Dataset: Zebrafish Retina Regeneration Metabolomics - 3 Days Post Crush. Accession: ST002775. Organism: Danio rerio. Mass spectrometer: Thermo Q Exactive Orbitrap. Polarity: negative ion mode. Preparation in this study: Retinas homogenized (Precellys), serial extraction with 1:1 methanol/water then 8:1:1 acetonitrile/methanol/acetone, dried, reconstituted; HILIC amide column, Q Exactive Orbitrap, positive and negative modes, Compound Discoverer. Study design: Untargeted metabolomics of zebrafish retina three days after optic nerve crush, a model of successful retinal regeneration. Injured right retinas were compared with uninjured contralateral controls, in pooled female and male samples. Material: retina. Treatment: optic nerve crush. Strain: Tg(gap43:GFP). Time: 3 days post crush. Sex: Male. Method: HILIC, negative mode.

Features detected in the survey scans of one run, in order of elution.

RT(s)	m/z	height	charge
138	231.978	1.3e5	-
138	100.932	1.1e5	-
139	160.937	2.2e6	1
139	134.049	3.9e5	-
139	144.045	2.4e5	-
139	138.875	1.9e5	-
140	158.937	1.5e6	-
140	132.923	9.2e5	-
140	258.865	5.6e5	-
140	251.983	4.7e5	-
140	159.066	4.0e5	-
140	147.092	3.0e5	-
140	153.868	1.1e5	-
141	216.854	1.8e6	-
141	135.043	9.7e5	-
141	183.934	9.2e5	-
141	128.009	3.9e5	-
141	234.973	3.0e5	-
141	132.019	2.6e5	-
142	109.040	2.0e6	-
142	170.023	1.8e6	1
142	118.040	1.3e6	1
142	131.070	9.6e5	1
142	71.013	8.1e5	-
142	99.008	6.4e5	-
142	219.064	2.9e5	-
142	175.934	1.7e5	-
142	139.944	1.6e5	-
142	316.780	1.4e5	-
142	352.214	1.1e5	-
142	161.943	9.9e4	-
143	118.926	1.9e6	-
143	106.040	4.2e5	-
143	381.115	1.9e5	-
143	134.050	1.9e5	-
143	138.875	1.9e5	-
143	249.968	1.8e5	-
143	298.857	1.3e5	-
143	193.098	1.2e5	-
143	149.045	1.2e5	-
144	197.043	7.0e5	-
144	134.049	3.6e5	-
144	95.024	3.6e5	-
144	333.898	2.6e5	-
144	138.055	2.1e5	-
144	134.050	1.4e5	-
144	134.035	1.3e5	-
144	107.035	1.2e5	-
145	123.019	2.2e5	-
145	170.996	2.1e5	-
145	158.072	1.0e5	-
146	99.925	1.0e6	-
146	134.044	4.7e5	-
146	232.940	2.4e5	-
146	136.990	2.0e5	-
146	259.865	1.5e5	-
146	183.060	1.4e5	-
146	393.920	1.3e5	-
146	133.923	1.3e5	-
146	191.107	1.2e5	-
147	233.030	1.8e5	-
147	403.042	1.2e5	-
147	198.932	1.2e5	-
147	216.898	1.1e5	-
148	171.139	6.2e5	-
148	284.268	2.3e5	-
148	401.145	1.3e5	-
148	108.995	1.2e5	-
148	200.119	1.1e5	-
149	143.107	1.7e6	-
149	186.103	7.7e5	1
149	158.060	5.7e5	-
149	161.913	5.5e5	-
149	174.887	5.4e5	-
149	159.066	4.0e5	-
149	136.051	3.3e5	-
149	256.237	3.2e5	-
149	285.888	1.9e5	-
149	219.037	1.7e5	-
149	177.041	1.7e5	-
149	269.071	1.5e5	-
149	529.464	1.1e5	-
150	207.051	1.1e6	-
150	135.894	8.8e5	-
150	417.323	6.2e5	1
150	267.109	4.8e5	-
150	160.935	3.9e5	-
150	116.971	3.6e5	-
150	161.108	3.3e5	-
150	137.891	3.2e5	-
150	207.087	2.7e5	-
150	112.003	2.2e5	-
150	179.054	2.1e5	-
150	389.292	1.3e5	-
150	218.852	1.1e5	-
150	116.920	1.0e5	-
151	283.265	1.2e6	-
151	206.942	5.2e5	-
151	156.001	3.7e5	-
151	119.946	2.5e5	-
151	156.990	1.8e5	-
151	403.138	1.4e5	-
151	183.999	1.3e5	-
151	281.249	1.3e5	-
151	138.889	1.1e5	-
152	201.906	2.2e5	-
152	138.875	2.2e5	-
152	326.101	1.5e5	-
152	118.969	1.5e5	-
152	378.998	1.2e5	-
153	178.050	2.0e6	-
153	346.016	1.7e6	1
153	174.934	1.3e6	-
153	312.096	9.0e5	-
153	156.998	2.4e5	-
153	150.889	2.2e5	-
153	384.153	2.0e5	-
153	178.815	1.8e5	-
153	176.884	1.8e5	-
153	156.004	1.5e5	-
153	172.007	1.4e5	-
153	267.087	1.4e5	-
153	158.943	1.3e5	-
153	129.022	1.3e5	-
153	134.060	1.1e5	-
153	157.005	1.1e5	-
155	356.122	2.6e5	-
155	175.124	2.4e5	-
155	172.097	2.2e5	-
155	235.974	2.1e5	-
155	121.943	1.1e5	-
155	169.060	1.0e5	-
156	136.027	6.7e5	-
156	83.024	1.1e5	-
157	145.050	1.5e6	1
157	128.034	1.4e5	-
157	136.862	1.0e5	-
158	329.086	1.2e6	-
158	192.990	9.0e5	-
158	370.101	2.6e5	-
159	303.070	1.3e6	-
159	165.078	3.4e5	-
159	159.066	3.1e5	-
159	303.064	2.4e5	-
159	110.043	2.1e5	-
159	155.873	1.4e5	-
159	313.099	1.0e5	-
159	119.024	1.0e5	-
160	217.034	1.1e6	1
160	234.063	2.4e5	-
161	132.867	6.5e5	-
161	134.864	4.1e5	-
161	97.040	3.7e5	-
161	274.950	2.8e5	-
161	135.043	2.5e5	-
161	232.930	2.4e5	-
161	136.862	2.2e5	-
161	180.033	2.1e5	-
161	326.102	1.5e5	-
161	234.928	1.4e5	-
161	326.103	1.2e5	-
161	193.993	1.1e5	-
162	171.007	1.7e6	-
162	103.003	4.4e5	-
162	384.026	3.8e5	-
162	134.865	3.1e5	-
162	332.992	1.9e5	-
162	172.142	1.2e5	-
163	82.029	2.7e5	-
163	137.037	2.5e5	-
163	135.018	1.5e5	-
164	347.074	2.4e5	-
164	328.115	2.2e5	-
164	330.089	1.4e5	-
164	87.711	1.4e5	-
164	334.990	1.1e5	-
165	174.933	1.1e6	-
165	267.093	8.5e5	-
165	366.015	3.2e5	-
165	158.942	2.9e5	-
165	220.009	1.9e5	-
165	250.949	1.2e5	-
165	158.944	1.1e5	-
166	171.007	1.9e6	-
166	192.990	1.4e6	-
166	129.018	7.2e5	-
166	129.055	5.7e5	-
166	327.108	4.1e5	-
166	235.957	2.9e5	-
166	362.003	2.0e5	-
166	403.126	1.7e5	-
166	422.121	1.7e5	-
166	68.024	1.2e5	-
166	336.072	1.1e5	-
166	158.943	1.0e5	-
166	375.056	1.0e5	-
167	136.039	4.9e5	-
167	135.025	2.8e5	-
167	352.110	2.0e5	-
167	445.149	1.7e5	-
